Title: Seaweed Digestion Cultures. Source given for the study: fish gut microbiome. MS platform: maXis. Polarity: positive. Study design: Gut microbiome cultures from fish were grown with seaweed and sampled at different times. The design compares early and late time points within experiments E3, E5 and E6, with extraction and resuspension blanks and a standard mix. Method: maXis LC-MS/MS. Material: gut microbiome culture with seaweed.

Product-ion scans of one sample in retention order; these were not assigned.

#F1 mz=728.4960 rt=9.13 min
mz_values = np.array([184.073, 728.496, 235.132, 253.107, 179.071, 181.084, 123.040, 197.078, 237.109, 323.142, 685.443, 209.074, 327.142, 226.953, 330.045, 264.854, 281.100, 267.126, 251.124, 293.135, 295.152, 179.107, 193.082, 409.176, 80.951, 132.987, 137.058, 195.099])
intensity_values = np.array([1000, 703, 152, 134, 124, 114, 99, 96, 95, 94, 89, 88, 88, 86, 86, 85, 84, 83, 81, 79, 79, 72, 71, 70, 68, 66, 66, 66])

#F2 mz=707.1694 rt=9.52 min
mz_values = np.array([707.169, 123.042, 200.953, 197.080, 137.058, 153.054, 216.923, 365.198, 193.084, 237.110, 295.156, 221.116, 437.198, 704.420, 181.083, 705.414, 357.066, 369.188, 226.951, 253.111, 163.073, 327.142, 356.070, 705.489, 309.130, 251.123, 311.147, 705.531])
intensity_values = np.array([1000, 55, 31, 26, 23, 22, 21, 21, 19, 19, 19, 18, 18, 18, 17, 17, 17, 17, 16, 15, 15, 14, 14, 14, 14, 14, 14, 14])

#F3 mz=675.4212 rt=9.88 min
mz_values = np.array([675.420, 673.536, 209.082, 216.923, 123.042, 223.093, 226.950, 153.054, 200.952, 672.555, 197.078, 181.084, 311.152, 673.339, 218.920, 193.085, 137.057, 179.070, 345.155, 265.107, 177.088, 253.106, 293.134, 237.110, 338.334, 184.891, 80.950, 559.434])
intensity_values = np.array([1000, 264, 206, 205, 195, 159, 131, 117, 108, 108, 103, 101, 101, 100, 94, 92, 89, 83, 80, 78, 76, 71, 67, 65, 65, 64, 60, 60])

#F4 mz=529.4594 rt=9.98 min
mz_values = np.array([529.458, 527.441, 123.042, 195.099, 209.081, 197.079, 137.055, 267.124, 223.095, 226.951, 163.073, 179.068, 158.965, 151.070, 237.111, 526.305, 295.150, 181.083, 211.090, 251.124, 216.921, 265.140, 263.124, 281.105, 206.890, 251.090, 225.072, 193.082])
intensity_values = np.array([1000, 117, 81, 58, 55, 53, 48, 46, 40, 34, 32, 29, 29, 27, 25, 24, 23, 23, 23, 23, 23, 23, 22, 22, 22, 21, 20, 19])

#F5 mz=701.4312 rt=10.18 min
mz_values = np.array([701.430, 123.042, 237.112, 137.058, 226.953, 698.476, 181.083, 699.628, 253.102, 699.581, 699.487, 216.926, 699.372, 699.544, 197.079, 195.100, 209.081, 698.985, 283.116, 218.918, 369.188, 179.071, 367.172, 177.087, 293.176, 121.063, 164.081, 267.131])
intensity_values = np.array([1000, 205, 149, 133, 130, 115, 115, 113, 108, 102, 95, 90, 87, 87, 84, 83, 83, 82, 74, 68, 67, 64, 63, 59, 59, 56, 53, 50])

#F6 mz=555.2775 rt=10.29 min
mz_values = np.array([237.110, 553.288, 123.041, 181.084, 295.154, 197.078, 209.083, 179.070, 251.124, 311.150, 267.119, 163.071, 193.083, 226.952, 235.134, 552.635, 158.964, 195.100, 351.177, 293.136, 367.173, 221.119, 283.119, 211.094, 251.091, 223.094, 137.058, 249.108])
intensity_values = np.array([1000, 992, 971, 774, 696, 646, 585, 570, 569, 531, 513, 465, 437, 427, 419, 383, 377, 373, 373, 370, 358, 354, 344, 304, 304, 284, 255, 241])

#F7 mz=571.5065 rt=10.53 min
mz_values = np.array([571.505, 237.111, 123.042, 197.080, 195.098, 569.312, 181.085, 239.087, 137.057, 216.922, 569.489, 281.137, 251.125, 193.084, 209.079, 295.152, 235.128, 325.161, 177.091, 253.106, 121.064, 158.964, 267.120, 255.123, 211.093, 165.052, 163.073, 164.080])
intensity_values = np.array([1000, 163, 151, 105, 100, 83, 80, 73, 68, 59, 58, 55, 55, 54, 51, 51, 45, 45, 45, 44, 43, 43, 41, 40, 38, 37, 36, 36])

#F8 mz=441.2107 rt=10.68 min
mz_values = np.array([123.042, 237.111, 181.085, 439.230, 137.058, 121.062, 235.129, 209.078, 197.079, 251.127, 193.083, 295.153, 195.097, 255.119, 267.121, 221.118, 223.099, 253.104, 163.071, 211.094, 177.089, 179.069, 441.211, 293.131, 219.096, 235.097, 438.196, 225.071])
intensity_values = np.array([1000, 540, 406, 362, 347, 293, 280, 275, 259, 242, 225, 224, 223, 187, 171, 151, 146, 146, 131, 131, 131, 128, 120, 117, 113, 106, 101, 99])

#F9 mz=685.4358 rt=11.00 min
mz_values = np.array([685.438, 683.627, 226.952, 216.923, 123.043, 627.568, 181.084, 323.146, 237.111, 197.080, 209.078, 195.101, 158.963, 137.058, 211.093, 311.147, 253.107, 193.083, 218.920, 295.151, 351.179, 683.357, 293.137, 121.064, 365.192, 309.164, 367.172, 397.184])
intensity_values = np.array([1000, 182, 182, 159, 155, 125, 116, 109, 107, 105, 103, 98, 95, 94, 92, 91, 90, 89, 86, 84, 67, 64, 63, 61, 59, 57, 56, 55])

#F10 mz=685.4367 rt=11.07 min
mz_values = np.array([685.436, 216.923, 226.952, 683.631, 123.042, 181.085, 237.111, 158.965, 323.149, 90.978, 195.099, 197.079, 251.124, 253.142, 218.920, 179.069, 267.121, 683.371, 177.089, 209.079, 311.146, 627.555, 235.131, 367.169, 137.057, 253.103, 223.094, 233.116])
intensity_values = np.array([1000, 205, 169, 153, 130, 114, 102, 100, 88, 78, 74, 72, 70, 66, 63, 61, 60, 58, 57, 57, 57, 55, 53, 52, 52, 49, 44, 39])

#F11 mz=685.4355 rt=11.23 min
mz_values = np.array([685.435])
intensity_values = np.array([1000])

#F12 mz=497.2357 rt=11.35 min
mz_values = np.array([158.964, 226.951, 237.112, 90.977, 123.041, 181.086, 195.101, 193.083, 209.079, 495.255, 137.059, 179.069, 251.125, 295.153, 177.091, 295.115, 253.103, 267.120, 311.147, 235.129, 251.090, 207.100, 163.075, 277.140, 497.240, 211.094, 197.079, 223.096])
intensity_values = np.array([1000, 659, 603, 599, 425, 287, 262, 232, 232, 202, 195, 180, 170, 168, 165, 160, 157, 156, 148, 144, 138, 137, 134, 129, 126, 125, 122, 121])

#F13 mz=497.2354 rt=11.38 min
mz_values = np.array([158.965, 226.951, 237.110, 90.978, 123.043, 197.078, 495.256, 209.078, 251.124, 137.059, 193.084, 181.085, 253.106, 235.133, 195.100, 311.145, 267.119, 323.147, 251.087, 211.095, 295.152, 223.095, 309.166, 163.075, 295.113, 293.139, 195.063, 263.126])
intensity_values = np.array([1000, 858, 635, 507, 458, 400, 343, 323, 310, 284, 281, 280, 230, 227, 210, 209, 202, 187, 187, 184, 172, 172, 159, 153, 145, 143, 139, 134])

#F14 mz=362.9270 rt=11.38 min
mz_values = np.array([90.977, 158.964, 226.952, 307.155, 361.239, 179.068, 361.153, 193.085, 361.269, 295.116, 123.042, 319.153, 307.114, 305.209, 305.134, 275.165, 305.173, 277.142, 191.068, 209.079, 235.124, 261.111, 162.994, 237.113, 291.156, 219.096, 309.168, 303.125])
intensity_values = np.array([1000, 531, 360, 181, 171, 167, 157, 146, 146, 144, 142, 121, 115, 111, 111, 107, 92, 83, 80, 73, 72, 71, 66, 65, 63, 61, 53, 51])

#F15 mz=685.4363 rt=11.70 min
mz_values = np.array([685.436, 683.629, 123.042, 226.951, 216.922, 137.057, 323.145, 683.364, 295.151, 197.079, 251.127, 237.110, 181.085, 195.097, 223.098, 163.074, 211.095, 369.192, 193.087, 307.153, 411.201, 179.070, 327.135, 235.133, 253.106, 90.977, 385.182, 351.183])
intensity_values = np.array([1000, 127, 83, 68, 67, 61, 49, 47, 46, 44, 43, 41, 38, 37, 36, 36, 33, 32, 32, 31, 31, 30, 29, 29, 28, 27, 27, 26])

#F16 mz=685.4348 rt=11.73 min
mz_values = np.array([685.436, 123.042, 137.058, 226.951, 209.079, 237.110, 683.621, 197.078, 158.966, 216.925, 267.118, 181.083, 193.085, 311.147, 325.161, 323.142, 195.100, 251.124, 253.109, 221.116, 90.977, 207.099, 179.069, 309.167, 265.102, 295.115, 218.921, 309.136])
intensity_values = np.array([1000, 88, 85, 81, 74, 68, 64, 61, 59, 47, 46, 46, 45, 40, 39, 38, 37, 35, 34, 33, 32, 31, 29, 28, 28, 28, 27, 26])

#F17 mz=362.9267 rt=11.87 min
mz_values = np.array([90.978, 158.965, 226.951, 307.151, 361.157, 305.133, 307.115, 237.110, 193.082, 179.068, 295.115, 275.159, 305.206, 361.276, 361.234, 209.081, 235.132, 277.176, 121.063, 225.073, 162.999, 219.098, 91.981, 123.042, 295.155, 301.143, 181.085, 179.109])
intensity_values = np.array([1000, 629, 252, 129, 110, 104, 104, 101, 98, 88, 88, 86, 81, 75, 70, 67, 67, 60, 56, 55, 52, 52, 49, 49, 43, 42, 42, 40])

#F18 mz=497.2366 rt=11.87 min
mz_values = np.array([158.965, 226.952, 90.977, 123.043, 237.109, 137.057, 179.070, 193.084, 181.082, 195.099, 495.255, 253.102, 251.090, 223.095, 295.150, 235.130, 293.135, 251.124, 195.064, 495.298, 197.081, 209.078, 179.104, 235.092, 309.163, 132.988, 164.082, 295.115])
intensity_values = np.array([1000, 646, 400, 334, 314, 276, 195, 178, 163, 145, 130, 119, 113, 112, 111, 109, 105, 99, 97, 86, 82, 79, 76, 76, 74, 72, 71, 69])

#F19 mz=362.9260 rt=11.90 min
mz_values = np.array([90.977, 158.964, 226.952, 361.274, 361.148, 305.136, 193.083, 179.067, 305.210, 361.237, 305.171, 307.149, 295.110, 307.120, 235.095, 303.158, 319.151, 293.141, 91.057, 123.043, 306.211, 237.111, 275.155, 195.065, 223.095, 277.138, 261.115, 179.103])
intensity_values = np.array([1000, 724, 316, 180, 152, 134, 127, 111, 109, 102, 94, 92, 89, 81, 72, 65, 65, 63, 62, 61, 59, 57, 56, 55, 51, 50, 48, 45])

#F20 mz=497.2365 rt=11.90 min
mz_values = np.array([158.964, 226.952, 90.978, 123.043, 237.111, 181.084, 197.078, 179.068, 295.152, 193.084, 495.251, 497.234, 267.121, 209.078, 293.134, 179.105, 253.104, 177.089, 137.056, 311.143, 207.099, 165.052, 309.131, 132.988, 235.132, 295.115, 164.081, 195.098])
intensity_values = np.array([1000, 621, 533, 467, 254, 203, 202, 191, 177, 164, 164, 154, 144, 141, 136, 127, 127, 110, 109, 109, 108, 106, 105, 105, 93, 92, 91, 86])

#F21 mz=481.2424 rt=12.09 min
mz_values = np.array([237.109, 479.246, 158.964, 90.977, 123.042, 216.922, 197.080, 293.137, 80.948, 209.075, 193.086, 253.104, 221.076, 295.153, 349.159, 277.143, 283.263, 137.058, 177.088, 179.066, 279.120, 351.178, 478.240, 233.116, 363.175, 163.075, 195.099, 205.083])
intensity_values = np.array([1000, 994, 979, 885, 746, 715, 465, 428, 422, 420, 413, 399, 389, 384, 384, 378, 374, 358, 331, 308, 277, 277, 252, 250, 240, 238, 236, 234])
